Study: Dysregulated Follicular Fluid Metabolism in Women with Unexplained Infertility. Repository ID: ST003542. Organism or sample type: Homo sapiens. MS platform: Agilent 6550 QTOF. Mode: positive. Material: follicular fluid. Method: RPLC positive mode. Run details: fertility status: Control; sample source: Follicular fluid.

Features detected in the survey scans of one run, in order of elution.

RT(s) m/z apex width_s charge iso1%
11 257.0603 4.5e2 8 - -
12 154.1305 4.7e2 13 - -
12 207.1351 3.0e2 7 - -
12 211.1318 2.5e2 7 - -
15 148.0394 5.0e2 9 - -
15 183.1371 3.9e2 9 - -
16 189.9911 6.2e2 48 - -
16 147.0222 4.1e2 11 - -
16 183.0642 3.0e2 11 - -
18 149.0586 1.1e3 15 - -
18 125.0598 1.0e3 16 - -
18 268.0047 3.2e2 20 - -
18 316.9366 3.0e2 11 - -
20 126.0648 4.5e2 13 - -
20 243.9238 3.8e2 11 - -
21 413.2634 3.8e2 26 - -
21 510.8368 3.1e2 9 - -
22 110.0701 1.1e3 14 - -
22 171.0599 4.9e2 12 - -
22 164.0514 4.6e2 11 - -
22 338.3396 4.3e2 19 - -
23 130.0853 4.8e2 13 - -
23 326.2920 3.5e2 12 - -
23 281.2459 3.4e2 20 - -
23 189.9703 3.3e2 29 - -
24 238.0599 5.3e2 6 - -
24 193.0816 3.7e2 14 - -
24 191.9405 3.4e2 18 - -
25 147.0444 1.3e3 16 - -
25 160.0530 6.6e2 46 - -
25 215.0872 5.4e2 37 - -
25 331.2241 4.2e2 9 - -
25 133.9738 4.0e2 19 - -
25 183.0109 3.5e2 7 - -
26 175.0171 4.6e2 12 - -
26 219.1000 3.9e2 13 - -
26 225.1480 3.2e2 11 - -
26 434.8556 2.4e2 8 - -
27 151.0820 9.2e2 11 - -
27 154.0461 5.9e2 14 - -
27 251.1992 5.4e2 21 - -
29 125.0594 8.0e2 31 - -
29 112.0774 4.9e2 7 - -
29 146.9949 4.8e2 8 - -
29 143.1059 3.6e2 11 - -
29 140.9856 3.3e2 41 - -
30 145.0658 9.7e2 31 - -
30 165.0652 4.3e2 16 - -
30 136.9945 3.5e2 20 - -
33 115.0745 5.0e2 19 - -
33 209.1523 4.6e2 19 - -
33 240.0833 4.5e2 47 - -
33 128.0664 4.2e2 10 - -
33 540.5893 3.0e2 8 - -
34 145.0392 7.0e2 27 - -
34 174.0550 5.5e2 19 - -
34 129.0677 3.8e2 13 - -
35 360.6998 4.5e2 13 - -
35 181.0689 4.3e2 7 - -
35 245.0986 4.2e2 11 - -
36 257.0597 5.8e2 16 - -
36 199.0933 5.1e2 29 - -
36 478.6144 3.6e2 9 - -
36 134.8857 3.4e2 14 - -
36 198.0911 3.2e2 4 - -
36 177.1260 3.0e2 14 - -
36 374.9783 2.8e2 14 - -
36 482.6334 2.7e2 13 - -
37 207.0787 5.5e2 31 - -
37 146.0910 4.6e2 40 - -
38 107.0586 1.4e3 44 - -
38 149.0682 1.1e3 20 - -
38 202.0458 4.1e2 9 - -
38 267.0769 3.6e2 14 - -
39 165.0508 5.0e2 20 - -
39 193.0821 4.4e2 7 - -
39 338.3395 4.3e2 19 - -
39 147.0228 4.2e2 17 - -
39 189.0688 4.1e2 11 - -
39 259.0584 4.1e2 8 - -
41 163.0366 1.0e3 19 - -
41 151.0488 4.4e2 7 - -
41 484.6325 4.0e2 25 - -
41 196.8629 3.7e2 35 - -
41 206.9852 3.2e2 6 - -
41 594.5322 2.5e2 13 - -
42 129.0536 3.5e2 9 - -
42 143.0826 2.9e2 22 - -
42 284.2643 2.8e2 12 - -
43 130.0855 4.4e2 11 - -
43 191.1048 4.4e2 31 - -
43 155.0403 4.2e2 13 - -
44 161.0590 7.0e2 28 - -
44 148.0406 5.6e2 29 - -
44 155.1062 5.2e2 26 - -
45 110.0698 1.1e3 16 - -
45 231.0831 4.6e2 17 - -
45 166.0848 4.4e2 17 - -
45 174.1117 3.9e2 16 - -
45 542.5899 3.8e2 29 - -
46 171.1124 4.4e2 4 - -
46 175.0741 3.1e2 4 - -
46 214.0875 2.7e2 11 - -
47 111.0800 3.4e3 19 - -
47 162.0632 7.7e2 8 - -
47 171.0566 5.1e2 8 - -
47 197.1158 3.1e2 8 - -
48 146.0686 7.2e2 23 - -
48 199.0945 5.6e2 9 - -
48 237.1468 4.2e2 20 - -
48 189.9706 3.6e2 9 - -
48 191.0793 3.5e2 12 - -
48 478.6142 2.7e2 7 - -
49 167.0691 5.5e2 16 - -
49 134.0597 5.1e2 12 - -
49 157.0690 4.8e2 7 - -
49 175.0168 4.2e2 11 - -
49 201.0738 3.9e2 7 - -
50 147.0532 9.6e2 14 - -
50 227.0765 5.1e2 20 - -
50 413.2629 4.3e2 7 - -
50 150.0572 4.1e2 11 - -
50 165.0643 4.1e2 7 - -
51 383.3287 4.0e2 38 - -
53 115.0746 6.7e2 7 - -
53 155.0696 6.1e2 23 - -
53 253.1066 5.3e2 12 - -
53 164.0510 5.1e2 10 - -
53 144.0644 5.1e2 29 - -
53 137.1319 4.9e2 46 - -
53 126.0645 4.8e2 11 - -
54 151.0852 1.0e3 11 - -
54 254.8220 4.6e2 47 - -
54 109.0281 4.4e2 9 - -
54 102.0541 3.9e2 9 - -
54 128.9502 3.7e2 14 - -
55 147.0445 1.5e3 19 - -
55 154.0465 9.0e2 12 - -
55 153.0568 4.8e2 5 - -
55 146.9939 4.8e2 22 - -
55 202.1786 3.7e2 24 - -
55 178.0716 3.7e2 15 - -
56 165.0530 5.5e2 14 - -
56 166.0500 5.5e2 24 - -
56 114.0609 4.7e2 13 - -
56 221.1146 4.3e2 21 - -
56 126.0924 3.2e2 9 - -
57 137.0419 6.3e2 10 - -
57 331.2236 3.3e2 8 - -
58 218.0222 4.1e2 48 - -
58 193.0844 4.1e2 13 - -
58 163.1114 3.6e2 16 - -
61 201.0425 1.3e4 9 - -
61 191.0137 1.1e4 7 - -
61 134.9689 9.5e3 7 - -
61 193.0464 4.8e3 10 - -
61 193.0109 4.2e3 7 - -
61 181.0826 9.6e2 9 - -
64 368.7155 1.4e3 10 - -
64 364.7211 9.0e2 26 - -
73 256.0683 6.2e3 19 - -
73 402.1453 3.3e3 16 - -
75 510.1754 1.2e4 10 - -
75 640.7155 1.0e4 10 - -
75 265.0868 3.1e3 12 - -
78 110.0705 1.1e4 24 - -
78 385.1728 8.5e3 12 - -
78 237.0885 7.2e3 13 - -
78 629.1516 7.1e3 13 - -
78 195.0785 6.3e3 13 - -
78 152.0365 6.0e3 13 - -
78 192.0551 3.5e3 13 - -
78 808.2446 2.1e3 13 - -
78 143.1169 1.8e3 15 - -
83 369.0735 1.2e4 13 - -
83 367.1619 1.2e4 9 - -
83 172.0931 1.1e4 20 1 12
83 150.0581 1.1e4 15 - -
83 133.0309 1.0e4 15 - -
83 857.2287 9.2e3 15 1 32
83 532.2505 8.9e3 13 - -
83 443.1929 6.9e3 13 - -
83 335.0925 6.4e3 18 - -
83 374.1442 4.8e3 15 - -
83 243.1049 4.8e3 13 - -
83 391.0547 4.6e3 13 - -
83 147.1119 3.6e3 28 - -
83 293.1684 3.2e3 33 - -
83 166.0521 2.9e3 13 - -
83 280.1373 2.5e3 22 - -
83 369.2136 2.4e3 18 - -
83 879.2094 1.9e3 15 - -
83 689.1978 1.8e3 13 - -
83 319.1170 1.5e3 12 - -
83 380.1628 1.5e3 15 - -
85 619.1316 1.3e4 12 1 23
85 310.1267 1.3e4 15 1 17
85 364.1831 1.0e4 15 1 18
85 328.1367 8.8e3 15 1 28
85 129.0651 7.9e3 12 - -
